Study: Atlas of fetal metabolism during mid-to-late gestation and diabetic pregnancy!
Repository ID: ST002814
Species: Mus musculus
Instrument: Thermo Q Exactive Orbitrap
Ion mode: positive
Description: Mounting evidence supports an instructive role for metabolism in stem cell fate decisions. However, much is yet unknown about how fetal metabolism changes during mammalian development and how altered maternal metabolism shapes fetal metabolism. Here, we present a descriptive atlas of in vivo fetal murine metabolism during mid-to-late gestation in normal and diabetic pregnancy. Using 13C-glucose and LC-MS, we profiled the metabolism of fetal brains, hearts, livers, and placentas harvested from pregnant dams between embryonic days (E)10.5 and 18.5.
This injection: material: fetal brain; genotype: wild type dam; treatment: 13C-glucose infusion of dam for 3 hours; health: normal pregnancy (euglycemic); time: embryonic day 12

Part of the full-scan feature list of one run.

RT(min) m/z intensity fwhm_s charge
10.45 176.9610 1.9e4 16 -
10.45 397.1011 1.6e4 16 -
10.45 529.9843 1.6e4 50 -
10.45 340.0268 1.3e4 43 -
10.45 183.9647 1.2e4 13 -
10.45 244.0225 1.1e4 20 -
10.45 270.1801 1.1e4 259 -
10.45 148.1135 8.2e3 13 -
10.50 104.0950 2.1e5 30 1
10.50 117.0698 1.8e4 172 -
10.50 626.9016 1.5e4 23 -
10.50 118.0684 9.9e3 20 -
10.50 148.0793 9.5e3 50 -
10.56 104.0784 1.6e5 17 -
10.56 117.1021 6.6e4 27 -
10.56 621.9389 3.7e4 17 -
10.56 104.0934 2.2e4 20 -
10.56 397.1636 1.4e4 30 -
10.56 290.0714 1.3e4 37 -
10.56 599.9769 1.1e4 17 -
10.56 509.9659 1.1e4 17 -
10.61 444.0298 2.4e5 23 1
10.61 523.9698 2.0e5 23 1
10.61 212.0118 1.3e5 30 -
10.61 506.9565 1.3e5 30 1
10.61 506.9423 1.1e5 23 1
10.61 505.0104 1.1e5 23 1
10.61 564.9963 8.0e4 23 1
10.61 507.0168 6.2e4 23 1
10.61 524.9535 4.9e4 23 -
10.61 563.9474 3.6e4 27 1
10.61 541.9803 3.0e4 23 -
10.61 990.9131 2.9e4 17 -
10.61 487.9831 2.8e4 20 1
10.61 528.9399 2.5e4 37 -
10.61 569.9515 2.4e4 27 -
10.61 466.0116 2.4e4 24 -
10.61 561.9670 2.0e4 27 -
10.61 489.9906 2.0e4 20 -
10.61 985.9668 1.9e4 13 -
10.61 526.9790 1.7e4 17 -
10.61 604.9179 1.5e4 24 -
10.61 528.9230 1.5e4 30 -
10.61 552.9861 1.5e4 17 -
10.61 519.0272 1.3e4 20 -
10.61 540.9962 1.1e4 20 -
10.61 262.1428 9.7e3 124 -
10.61 250.1793 8.4e3 117 -
10.61 264.0531 8.1e3 17 -
10.67 193.0338 1.4e5 17 -
10.67 265.1108 6.9e4 37 1
10.67 147.0284 6.9e4 20 -
10.67 698.9680 4.2e4 17 1
10.67 212.1353 4.0e4 49 -
10.67 175.0233 3.9e4 17 -
10.67 214.0738 3.1e4 20 -
10.67 139.0022 2.8e4 17 -
10.67 192.0498 2.5e4 20 -
10.67 310.0074 2.1e4 17 -
10.67 148.0317 1.9e4 13 -
10.67 205.1291 1.9e4 24 -
10.67 149.0351 1.7e4 17 -
10.67 129.0180 1.6e4 13 -
10.67 422.0345 1.4e4 23 -
10.67 522.9306 1.3e4 20 -
10.67 201.1118 9.7e3 458 -
10.67 218.1380 8.9e3 120 -
10.67 242.1571 8.0e3 117 -
10.67 201.1591 7.5e3 13 -
10.73 297.0556 1.6e5 24 1
10.73 212.1265 1.3e5 27 -
10.73 264.0704 9.1e4 17 1
10.73 296.0965 8.5e4 20 1
10.73 256.0292 6.4e4 24 1
10.73 407.0416 5.2e4 17 -
10.73 224.0756 5.0e4 20 -
10.73 194.0371 3.4e4 17 -
10.73 408.0451 3.2e4 17 -
10.73 195.0405 3.1e4 20 -
10.73 274.0396 2.9e4 24 -
10.73 409.0483 2.8e4 17 -
10.73 606.0823 2.4e4 20 -
10.73 238.0913 2.1e4 24 -
10.73 363.1383 1.9e4 17 -
10.73 720.9510 1.8e4 17 -
10.73 368.0398 1.7e4 17 -
10.73 225.0792 1.6e4 17 -
10.73 313.0330 1.4e4 17 -
10.73 226.0821 1.3e4 13 -
10.73 118.0509 9.5e3 65 -
10.73 220.1323 6.7e3 107 -
10.78 230.9894 2.0e5 24 1
10.78 218.0255 7.6e4 20 -
10.78 219.0293 2.8e4 20 -
10.78 286.0524 2.4e4 17 -
10.78 278.0111 2.1e4 31 -
10.78 256.0419 1.6e4 17 -
10.78 354.0057 1.1e4 20 -
10.78 216.1225 7.7e3 48 -
10.84 341.0020 6.4e4 27 1
10.84 236.9974 4.5e4 41 -
10.84 250.0372 3.1e4 47 -
10.84 212.1175 2.8e4 38 -
10.84 358.0287 1.9e4 27 -
10.84 238.0009 1.4e4 41 -
10.84 239.0039 1.1e4 34 -
10.84 264.1583 1.1e4 146 -
10.84 344.0121 1.1e4 31 -
10.84 426.1025 9.4e3 17 -
10.84 347.0222 8.6e3 24 -
10.84 243.0258 8.0e3 14 -
10.84 299.9929 7.9e3 27 -
10.84 415.2094 7.7e3 61 -
10.90 697.9850 1.1e4 20 -
10.90 112.0506 1.0e4 73 -
10.90 284.1956 9.7e3 179 -
10.90 317.1531 7.5e3 20 -
10.96 505.9582 1.0e5 27 -
10.96 546.9852 6.4e4 27 1
10.96 522.9860 4.8e4 24 1
10.96 505.9731 4.6e4 24 -
10.96 603.9348 1.8e4 17 -
10.96 501.0165 1.4e4 24 -
10.96 189.2279 1.3e4 17 -
10.96 527.9562 1.1e4 21 -
10.96 190.1562 9.3e3 13 -
10.96 144.1379 9.2e3 38 -
10.96 372.0344 8.8e3 14 -
10.96 134.0808 8.7e3 117 -
10.96 695.0760 8.4e3 13 -
10.96 189.0895 8.3e3 13 -
10.96 219.1332 8.3e3 17 -
10.96 209.1283 7.3e3 24 -
11.01 328.0738 1.8e5 17 1
11.01 306.0743 1.1e5 17 -
11.01 344.0476 4.1e4 13 -
11.01 409.1550 3.8e4 13 -
11.01 263.0863 3.6e4 17 -
11.01 527.9385 2.8e4 31 -
11.01 543.9570 1.1e4 17 -
11.01 562.9636 1.1e4 24 -
11.01 543.9173 9.7e3 21 -
11.01 187.0960 8.1e3 90 -
11.01 206.0546 8.0e3 87 -
11.07 134.1173 6.9e4 28 -
11.07 539.1611 3.3e4 13 -
11.07 175.1437 3.2e4 21 -
11.07 133.0908 2.4e4 14 -
11.07 438.1814 1.8e4 14 -
11.07 298.1862 1.7e4 34 -
11.07 402.2254 1.1e4 13 -
11.07 350.0557 1.1e4 13 -
11.07 103.0868 8.3e3 130 -
11.07 258.9792 8.1e3 27 -
11.07 625.9174 7.4e3 21 -
11.07 151.0862 7.3e3 117 -
11.07 549.9231 6.7e3 21 -
11.12 344.1836 6.6e4 21 1
11.12 133.1371 5.8e4 17 -
11.12 133.0553 4.5e4 21 -
11.12 70.0655 1.4e4 14 -
11.12 116.1036 1.3e4 24 -
11.12 133.1179 1.2e4 21 -
11.12 464.0799 1.2e4 14 -
11.12 116.0374 1.2e4 24 -
11.12 213.1215 9.9e3 51 -
11.12 133.1059 8.4e3 24 -
11.12 253.1789 7.3e3 28 -
11.18 155.0786 7.4e4 24 -
11.18 424.1004 5.1e4 21 1
11.18 136.1068 2.5e4 28 -
11.18 163.1072 2.1e4 31 -
11.18 177.0865 1.3e4 24 -
11.18 195.0586 9.3e3 21 -
11.18 196.0926 7.8e3 17 -
11.18 202.1433 6.5e3 38 -
11.18 81.0451 5.9e3 80 -
11.24 134.0940 3.6e4 32 -
11.24 466.1108 2.8e4 17 -
11.24 133.0927 2.3e4 18 -
11.24 212.0746 1.7e4 11 -
11.24 133.0758 1.4e4 24 -
11.24 469.1210 1.2e4 14 -
11.24 116.0840 1.1e4 14 -
11.24 133.0870 9.9e3 24 -
11.24 267.0038 8.7e3 14 -
11.24 137.1101 6.8e3 14 -
11.30 185.1279 4.0e4 32 -
11.30 133.0801 3.9e4 24 -
11.30 177.0605 2.5e4 28 -
11.30 133.1147 2.3e4 28 -
11.30 70.0657 1.3e4 18 -
11.30 214.6462 1.3e4 14 -
11.36 133.0574 3.9e4 32 -
11.36 235.1637 9.8e3 18 -
11.36 116.0570 9.6e3 21 -
11.36 180.9035 7.3e3 53 -
11.36 551.9516 6.9e3 56 -
11.36 240.9242 6.4e3 63 -
11.41 142.9477 7.3e4 87 -
